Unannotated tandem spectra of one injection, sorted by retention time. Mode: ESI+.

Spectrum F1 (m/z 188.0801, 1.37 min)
peakList <- data.frame(productMz = c(114.1030, 116.0821, 120.0574, 124.0506, 132.1120, 138.0658, 185.1330, 188.0792),
  abundance = c(37, 19, 95, 30, 23, 27, 22, 100))

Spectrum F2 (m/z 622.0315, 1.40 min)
peakList <- data.frame(productMz = c(245.9466, 269.9415, 289.9507, 291.9441, 292.9307, 331.9597, 333.9480, 351.9639, 353.9557, 393.9705, 413.9772, 415.9762, 455.9906, 475.9927, 477.9872, 540.0063, 558.0186, 622.0298),
  abundance = c(2, 2, 2, 2, 1, 4, 2, 3, 1, 7, 4, 4, 4, 6, 8, 16, 8, 100))

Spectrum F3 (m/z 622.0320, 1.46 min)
peakList <- data.frame(productMz = c(245.9399, 269.9459, 287.9499, 289.9490, 290.9331, 331.9593, 349.9707, 351.9623, 393.9742, 413.9803, 415.9727, 455.9875, 475.9927, 477.9910, 540.0034, 541.0099, 558.0172, 622.0302),
  abundance = c(2, 2, 2, 2, 2, 7, 2, 2, 5, 4, 3, 4, 4, 7, 18, 2, 5, 100))

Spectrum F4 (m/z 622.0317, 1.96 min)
peakList <- data.frame(productMz = c(127.0961, 286.1380, 287.9513, 289.9500, 331.9610, 351.9630, 353.9526, 393.9775, 413.9836, 415.9781, 455.9890, 457.9889, 475.9911, 477.9904, 540.0089, 541.0083, 558.0200, 622.0303),
  abundance = c(2, 2, 3, 2, 4, 3, 2, 4, 4, 3, 3, 2, 5, 7, 16, 2, 4, 100))

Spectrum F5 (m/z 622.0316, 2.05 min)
peakList <- data.frame(productMz = c(171.0850, 269.9464, 287.9535, 289.9544, 290.9359, 329.9653, 331.9566, 351.9647, 393.9738, 413.9741, 415.9731, 455.9916, 475.9935, 477.9898, 540.0053, 541.0070, 558.0183, 622.0303),
  abundance = c(2, 2, 2, 2, 2, 2, 4, 3, 7, 4, 3, 5, 5, 7, 20, 3, 7, 100))

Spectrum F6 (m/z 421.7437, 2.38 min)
peakList <- data.frame(productMz = c(120.0914, 129.1110, 143.1206, 171.0891, 171.1552, 175.1295, 183.1573, 211.1525, 212.1556, 213.1290, 256.1683, 287.1465, 300.1254, 326.1582),
  abundance = c(15, 5, 5, 5, 8, 7, 7, 100, 14, 5, 6, 5, 13, 6))

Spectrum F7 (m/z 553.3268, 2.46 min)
peakList <- data.frame(productMz = c(130.0617, 147.0848, 155.0937, 169.1437, 183.1575, 197.1346, 211.1515, 212.1511, 215.1438, 226.1273, 227.1109, 244.1361, 245.1348, 272.1671, 292.2078, 310.2095, 343.2032, 385.2121),
  abundance = c(3, 19, 3, 3, 16, 2, 28, 3, 5, 3, 7, 100, 9, 3, 3, 4, 3, 2))

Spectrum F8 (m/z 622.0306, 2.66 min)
peakList <- data.frame(productMz = c(120.0915, 143.0910, 171.0849, 217.1217, 242.1228, 244.1407, 314.1744, 331.9599, 351.9620, 393.9720, 413.9764, 415.9773, 455.9931, 475.9964, 477.9919, 540.0056, 558.0141, 622.0278),
  abundance = c(3, 4, 4, 3, 3, 3, 3, 3, 4, 6, 4, 4, 4, 4, 8, 19, 6, 100))

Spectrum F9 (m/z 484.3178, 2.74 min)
peakList <- data.frame(productMz = c(127.0977, 155.0917, 169.1413, 181.0972, 185.1727, 213.1651, 215.1466, 216.1503, 226.1604, 254.1577, 255.1420, 270.1863, 272.1667, 273.1701, 385.2464, 395.2307),
  abundance = c(19, 20, 2, 2, 16, 8, 100, 10, 6, 5, 7, 4, 39, 5, 3, 4))

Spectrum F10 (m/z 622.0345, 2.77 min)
peakList <- data.frame(productMz = c(127.0950, 171.0859, 183.1553, 189.0941, 242.1209, 244.1376, 290.9357, 331.9551, 341.1843, 351.9664, 393.9764, 415.9707, 455.9906, 475.9940, 477.9898, 540.0056, 558.0178, 622.0302),
  abundance = c(3, 3, 3, 4, 2, 3, 3, 3, 3, 3, 4, 2, 3, 3, 7, 19, 6, 100))

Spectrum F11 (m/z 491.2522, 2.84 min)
peakList <- data.frame(productMz = c(120.0909, 127.0959, 136.0853, 166.0930, 181.1059, 183.1560, 201.1307, 209.1047, 211.1506, 217.1371, 229.1530, 233.1355, 245.1362, 246.1412, 261.1322, 263.1461, 264.1492, 279.1422),
  abundance = c(7, 4, 8, 6, 7, 5, 19, 8, 10, 5, 12, 12, 26, 4, 5, 100, 18, 5))

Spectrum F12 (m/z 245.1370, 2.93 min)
peakList <- data.frame(productMz = c(98.0715, 103.0655, 112.0398, 120.0923, 121.0948, 137.0805, 144.0924, 153.0756, 154.0834, 155.0887, 172.1206, 173.1209, 199.1324, 217.1435, 245.1340),
  abundance = c(15, 21, 5, 67, 9, 4, 2, 14, 100, 9, 13, 3, 2, 8, 6))

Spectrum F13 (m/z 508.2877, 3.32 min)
peakList <- data.frame(productMz = c(120.0912, 136.0862, 147.1220, 155.0910, 183.1574, 217.1413, 218.1415, 226.1622, 233.1349, 240.1771, 244.1731, 245.1422, 252.1430, 261.1320, 304.6962, 337.2287, 338.2284, 365.2221),
  abundance = c(27, 52, 16, 47, 58, 71, 14, 18, 34, 24, 100, 19, 49, 21, 14, 99, 19, 51))

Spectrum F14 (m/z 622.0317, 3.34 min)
peakList <- data.frame(productMz = c(143.1206, 171.0880, 189.0971, 287.9524, 289.9519, 290.9348, 326.2136, 331.9568, 351.9659, 393.9722, 413.9798, 415.9744, 455.9884, 475.9921, 477.9933, 540.0070, 558.0191, 622.0299),
  abundance = c(2, 2, 2, 3, 3, 2, 2, 5, 3, 4, 5, 3, 3, 4, 8, 14, 4, 100))

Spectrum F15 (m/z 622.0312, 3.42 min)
peakList <- data.frame(productMz = c(171.0862, 189.0950, 217.1409, 229.1599, 245.9442, 287.9515, 326.2110, 331.9611, 393.9736, 413.9739, 415.9775, 455.9904, 475.9963, 477.9909, 540.0074, 541.0092, 558.0186, 622.0313),
  abundance = c(2, 3, 3, 5, 2, 2, 6, 4, 6, 3, 2, 4, 4, 5, 16, 2, 6, 100))

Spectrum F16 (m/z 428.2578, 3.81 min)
peakList <- data.frame(productMz = c(169.1421, 171.1237, 197.1364, 199.1160, 200.1184, 263.1441, 264.1479, 270.1888, 280.1708, 296.2006, 298.1814, 299.1801, 360.1872, 369.2503, 379.2351, 395.2630, 397.2452, 398.2478),
  abundance = c(31, 18, 51, 36, 9, 41, 6, 6, 22, 35, 100, 13, 7, 12, 9, 8, 55, 12))

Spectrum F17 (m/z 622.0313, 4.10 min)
peakList <- data.frame(productMz = c(245.9452, 269.9492, 287.9504, 289.9510, 291.9525, 331.9589, 351.9614, 393.9745, 413.9826, 415.9731, 455.9850, 475.9926, 477.9928, 540.0043, 541.0079, 558.0151, 622.0295),
  abundance = c(2, 2, 4, 2, 2, 3, 2, 5, 5, 3, 5, 4, 7, 20, 3, 6, 100))

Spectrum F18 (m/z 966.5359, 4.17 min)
peakList <- data.frame(productMz = c(169.1426, 263.1443, 264.1494, 310.1485, 360.1953, 361.2017, 381.2176, 409.2137, 410.2155, 480.2801, 508.2744, 509.2805, 607.3431),
  abundance = c(9, 20, 5, 5, 100, 20, 9, 18, 6, 5, 20, 5, 5))

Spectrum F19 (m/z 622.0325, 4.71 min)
peakList <- data.frame(productMz = c(269.9443, 287.9583, 289.9517, 329.9677, 331.9591, 351.9608, 373.9654, 393.9717, 413.9781, 415.9778, 455.9904, 475.9926, 477.9906, 540.0057, 558.0132, 622.0296),
  abundance = c(2, 2, 2, 2, 4, 2, 2, 5, 3, 4, 4, 5, 6, 18, 6, 100))

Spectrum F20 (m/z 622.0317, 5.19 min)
peakList <- data.frame(productMz = c(267.9466, 287.9511, 289.9467, 290.9344, 291.9448, 329.9584, 331.9574, 351.9689, 393.9701, 413.9772, 415.9737, 455.9883, 475.9976, 477.9859, 540.0088, 541.0110, 558.0134, 622.0300),
  abundance = c(2, 3, 2, 2, 2, 2, 4, 3, 9, 3, 3, 4, 4, 7, 20, 2, 6, 100))

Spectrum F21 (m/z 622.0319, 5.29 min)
peakList <- data.frame(productMz = c(204.9832, 274.9414, 289.9524, 309.9554, 329.9668, 331.9594, 349.9643, 351.9638, 393.9746, 413.9742, 455.9885, 457.9771, 475.9950, 477.9901, 540.0039, 541.0092, 558.0179, 622.0298),
  abundance = c(2, 2, 2, 2, 2, 3, 2, 3, 5, 4, 4, 2, 5, 7, 20, 2, 4, 100))

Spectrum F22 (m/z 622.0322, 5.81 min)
peakList <- data.frame(productMz = c(247.9367, 289.9512, 291.9434, 329.9647, 331.9606, 351.9659, 393.9711, 413.9811, 415.9723, 455.9875, 475.9942, 477.9882, 478.9852, 540.0037, 541.0020, 558.0156, 622.0301),
  abundance = c(2, 2, 2, 2, 3, 2, 6, 2, 4, 4, 5, 7, 2, 16, 2, 6, 100))

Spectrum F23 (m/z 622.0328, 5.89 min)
peakList <- data.frame(productMz = c(269.9458, 274.9372, 287.9502, 289.9503, 291.9433, 329.9575, 331.9597, 351.9642, 393.9708, 413.9792, 415.9793, 455.9890, 475.9928, 477.9904, 540.0063, 541.0099, 558.0126, 622.0293),
  abundance = c(2, 2, 2, 3, 3, 4, 4, 3, 4, 3, 3, 3, 6, 6, 18, 2, 5, 100))

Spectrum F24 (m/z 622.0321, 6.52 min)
peakList <- data.frame(productMz = c(289.9518, 291.9508, 331.9608, 349.9636, 351.9615, 353.9643, 393.9721, 413.9783, 415.9759, 455.9886, 475.9943, 477.9931, 540.0062, 541.0096, 558.0138, 622.0298),
  abundance = c(2, 2, 2, 2, 2, 2, 4, 3, 2, 5, 4, 6, 22, 2, 6, 100))

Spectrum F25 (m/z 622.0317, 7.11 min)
peakList <- data.frame(productMz = c(274.9384, 289.9487, 290.9318, 331.9592, 333.9564, 351.9617, 393.9714, 413.9833, 415.9722, 455.9901, 475.9956, 477.9887, 540.0061, 541.0068, 558.0161, 622.0300),
  abundance = c(2, 3, 2, 3, 2, 3, 6, 2, 4, 3, 4, 8, 21, 2, 6, 100))

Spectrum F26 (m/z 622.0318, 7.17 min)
peakList <- data.frame(productMz = c(287.9517, 290.9350, 309.9562, 311.9574, 331.9533, 351.9648, 393.9729, 413.9806, 415.9771, 455.9913, 475.9927, 477.9902, 540.0056, 541.0039, 558.0201, 622.0307),
  abundance = c(3, 2, 2, 2, 4, 2, 5, 3, 2, 3, 3, 7, 21, 2, 7, 100))

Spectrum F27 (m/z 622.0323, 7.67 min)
peakList <- data.frame(productMz = c(269.9383, 274.9379, 289.9468, 331.9600, 332.9450, 351.9604, 353.9626, 373.9721, 393.9701, 413.9792, 455.9917, 457.9805, 475.9945, 477.9909, 540.0067, 541.0106, 558.0137, 622.0302),
  abundance = c(3, 2, 3, 5, 2, 2, 2, 1, 6, 2, 5, 2, 4, 6, 16, 4, 5, 100))

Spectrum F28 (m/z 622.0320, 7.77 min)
peakList <- data.frame(productMz = c(269.9456, 274.9349, 289.9446, 329.9661, 331.9559, 333.9554, 351.9624, 353.9581, 393.9760, 413.9759, 415.9717, 455.9923, 475.9906, 477.9884, 540.0051, 541.0070, 558.0162, 622.0291),
  abundance = c(2, 2, 3, 2, 3, 2, 3, 3, 4, 3, 3, 4, 3, 6, 18, 2, 5, 100))

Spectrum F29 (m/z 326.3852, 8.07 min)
peakList <- data.frame(productMz = c(184.2138, 186.2288, 187.2334, 326.3822),
  abundance = c(2, 19, 3, 100))

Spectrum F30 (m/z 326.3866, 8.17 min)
peakList <- data.frame(productMz = c(184.2163, 186.2299, 187.2339, 326.3840),
  abundance = c(1, 16, 3, 100))

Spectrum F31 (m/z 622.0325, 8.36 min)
peakList <- data.frame(productMz = c(269.9435, 287.9533, 289.9462, 290.9354, 331.9609, 351.9669, 393.9764, 413.9791, 455.9930, 457.9849, 475.9915, 477.9897, 478.9826, 540.0073, 541.0162, 558.0118, 622.0297),
  abundance = c(2, 3, 3, 2, 2, 3, 3, 2, 3, 2, 4, 6, 2, 15, 2, 4, 100))

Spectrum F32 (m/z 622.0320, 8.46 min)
peakList <- data.frame(productMz = c(274.9358, 289.9453, 290.9322, 292.9258, 309.9513, 331.9601, 351.9647, 393.9711, 413.9751, 415.9720, 455.9913, 457.9890, 475.9932, 477.9884, 540.0056, 541.0077, 558.0145, 622.0297),
  abundance = c(2, 2, 2, 2, 2, 1, 3, 4, 3, 2, 4, 2, 4, 6, 16, 2, 6, 100))

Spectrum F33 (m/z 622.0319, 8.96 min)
peakList <- data.frame(productMz = c(287.9549, 309.9538, 331.9585, 333.9562, 351.9630, 393.9731, 411.9809, 413.9792, 415.9760, 455.9866, 457.9806, 475.9936, 477.9893, 540.0029, 541.0074, 558.0142, 622.0287),
  abundance = c(1, 1, 3, 1, 2, 5, 1, 3, 3, 3, 1, 4, 5, 14, 2, 5, 100))

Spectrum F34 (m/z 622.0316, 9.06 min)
peakList <- data.frame(productMz = c(126.0027, 269.9389, 287.9534, 289.9485, 291.9439, 331.9618, 333.9529, 351.9643, 393.9718, 413.9804, 415.9740, 455.9897, 475.9967, 477.9911, 540.0057, 541.0087, 558.0156, 622.0290),
  abundance = c(2, 2, 1, 3, 2, 2, 2, 2, 4, 3, 1, 3, 4, 6, 15, 2, 5, 100))

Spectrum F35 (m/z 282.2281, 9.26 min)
peakList <- data.frame(productMz = c(106.0760, 134.1069, 135.1102, 170.1052, 210.1350, 211.1425, 212.1463, 224.1497, 282.2267),
  abundance = c(4, 81, 7, 2, 15, 15, 4, 2, 100))

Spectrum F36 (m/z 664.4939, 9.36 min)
peakList <- data.frame(productMz = c(95.0958, 109.1113, 207.2185, 225.2278, 254.2566, 268.2690, 269.2698, 285.2454, 299.2622, 300.2651, 521.4548, 522.4573, 523.4699, 524.4747, 525.4786),
  abundance = c(3, 6, 3, 3, 2, 14, 3, 13, 19, 2, 24, 13, 100, 44, 8))

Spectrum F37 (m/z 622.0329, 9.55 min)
peakList <- data.frame(productMz = c(269.9445, 289.9508, 291.9451, 331.9536, 351.9651, 353.9602, 393.9697, 413.9750, 415.9736, 455.9924, 475.9905, 477.9896, 481.4289, 540.0068, 540.9956, 558.0182, 622.0294),
  abundance = c(2, 3, 2, 3, 2, 2, 4, 2, 4, 4, 3, 8, 2, 18, 1, 4, 100))

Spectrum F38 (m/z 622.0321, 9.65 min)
peakList <- data.frame(productMz = c(247.9386, 289.9533, 309.9597, 331.9615, 333.9573, 351.9641, 353.9575, 393.9733, 413.9778, 415.9756, 455.9931, 475.9941, 477.9936, 481.4245, 540.0041, 541.0078, 558.0112, 622.0286),
  abundance = c(2, 2, 2, 3, 2, 3, 2, 6, 5, 4, 3, 6, 4, 3, 12, 3, 5, 100))

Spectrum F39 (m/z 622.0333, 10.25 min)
peakList <- data.frame(productMz = c(267.9471, 287.9520, 289.9461, 290.9343, 291.9454, 331.9573, 349.9672, 351.9632, 393.9740, 413.9781, 415.9707, 455.9870, 475.9917, 477.9889, 540.0059, 541.0137, 558.0151, 622.0289),
  abundance = c(2, 2, 2, 2, 2, 4, 2, 3, 4, 4, 3, 4, 4, 6, 18, 1, 6, 100))

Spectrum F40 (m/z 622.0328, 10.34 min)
peakList <- data.frame(productMz = c(274.9385, 287.9521, 289.9498, 290.9355, 291.9488, 331.9587, 351.9644, 352.9463, 393.9703, 413.9792, 415.9751, 455.9866, 475.9889, 477.9878, 540.0041, 541.0056, 558.0129, 622.0278),
  abundance = c(2, 2, 3, 2, 2, 4, 3, 2, 5, 3, 3, 5, 4, 8, 21, 2, 5, 100))

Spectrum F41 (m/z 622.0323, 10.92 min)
peakList <- data.frame(productMz = c(269.9387, 274.9364, 287.9535, 290.9357, 291.9434, 331.9594, 351.9633, 353.9602, 393.9748, 413.9801, 415.9756, 455.9879, 475.9944, 477.9887, 540.0040, 541.0020, 558.0143, 622.0282),
  abundance = c(2, 2, 3, 2, 2, 4, 2, 2, 5, 4, 3, 4, 4, 7, 17, 3, 6, 100))

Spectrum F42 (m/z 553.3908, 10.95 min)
peakList <- data.frame(productMz = c(551.3762, 553.3876),
  abundance = c(5, 100))

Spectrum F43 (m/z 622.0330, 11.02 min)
peakList <- data.frame(productMz = c(126.0001, 269.9429, 289.9493, 290.9336, 331.9587, 351.9622, 393.9716, 413.9798, 415.9756, 455.9877, 475.9944, 477.9936, 540.0046, 541.0084, 558.0196, 619.1179, 620.1176, 622.0302),
  abundance = c(2, 2, 3, 2, 3, 2, 7, 2, 2, 4, 4, 9, 17, 2, 7, 3, 2, 100))

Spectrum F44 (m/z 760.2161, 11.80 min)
peakList <- data.frame(productMz = c(149.0539, 167.0633, 223.0723, 225.0496, 239.1007, 281.0571, 285.0167, 299.0668, 300.0677, 301.0656, 341.0228, 355.0729, 356.0721, 357.0723, 359.0316, 360.0331, 415.0364, 429.0918),
  abundance = c(14, 15, 26, 40, 31, 38, 19, 100, 32, 14, 17, 60, 23, 13, 51, 14, 29, 17))

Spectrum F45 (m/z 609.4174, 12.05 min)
peakList <- data.frame(productMz = c(149.0567, 167.0638, 221.0929, 239.1020, 267.0063, 281.0578, 285.0165, 286.0169, 299.0672, 300.0677, 301.0646, 344.9832, 355.0724, 356.0733, 357.0724, 400.9854, 415.0354, 418.9988),
  abundance = c(16, 21, 21, 57, 15, 15, 59, 15, 66, 16, 13, 17, 100, 27, 10, 11, 13, 15))

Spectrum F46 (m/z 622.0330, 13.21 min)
peakList <- data.frame(productMz = c(331.9540, 391.9775, 393.9701, 413.9762, 415.9768, 455.9944, 475.9998, 477.9861, 540.0026, 541.0043, 558.0159, 622.0267),
  abundance = c(6, 3, 6, 4, 5, 3, 8, 10, 16, 3, 7, 100))

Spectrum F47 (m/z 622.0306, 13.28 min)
peakList <- data.frame(productMz = c(247.9381, 289.9478, 309.9504, 311.9568, 329.9623, 331.9593, 351.9646, 373.9702, 393.9682, 413.9771, 415.9749, 455.9864, 475.9941, 477.9896, 540.0043, 540.9986, 558.0134, 622.0302),
  abundance = c(2, 3, 2, 2, 2, 5, 2, 2, 6, 5, 4, 4, 6, 9, 21, 2, 7, 100))

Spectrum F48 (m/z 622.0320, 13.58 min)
peakList <- data.frame(productMz = c(287.9530, 289.9490, 290.9332, 291.9432, 329.9648, 331.9593, 351.9645, 353.9586, 393.9730, 413.9766, 415.9751, 455.9899, 475.9955, 477.9871, 540.0046, 541.0062, 558.0165, 622.0287),
  abundance = c(1, 2, 1, 2, 1, 3, 2, 1, 4, 3, 3, 3, 4, 7, 16, 2, 5, 100))

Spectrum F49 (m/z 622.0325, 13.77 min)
peakList <- data.frame(productMz = c(274.9395, 289.9501, 311.9534, 329.9655, 331.9588, 333.9549, 351.9609, 393.9712, 413.9781, 415.9723, 455.9884, 457.9826, 475.9923, 477.9887, 540.0052, 541.0091, 558.0148, 622.0291),
  abundance = c(2, 2, 1, 2, 3, 1, 3, 5, 3, 2, 3, 2, 3, 5, 17, 2, 5, 100))

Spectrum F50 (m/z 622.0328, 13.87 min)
peakList <- data.frame(productMz = c(248.9828, 269.9435, 289.9496, 311.9521, 331.9591, 333.9572, 351.9625, 393.9724, 413.9773, 415.9747, 455.9862, 475.9922, 477.9913, 478.9870, 540.0059, 541.0066, 558.0187, 622.0298),
  abundance = c(1, 2, 2, 2, 4, 2, 2, 6, 4, 2, 3, 5, 7, 2, 20, 3, 5, 100))

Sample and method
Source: Xanthomonas retroflexus and Paenibacillus amylolyticus
Instrument: microTOF LC
Preparation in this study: Agar plugs extracted with methanol, butanol and ethyl acetate, pooled, dried and redissolved in 20% methanol. Kinetex C18 column, water/acetonitrile with formic acid gradient, micrOTOF-Q II, positive ESI, data-dependent MS/MS.
Treatment: co-culture interaction zone
Medium: 50% tryptic soy agar
Time: 48 h
Extract: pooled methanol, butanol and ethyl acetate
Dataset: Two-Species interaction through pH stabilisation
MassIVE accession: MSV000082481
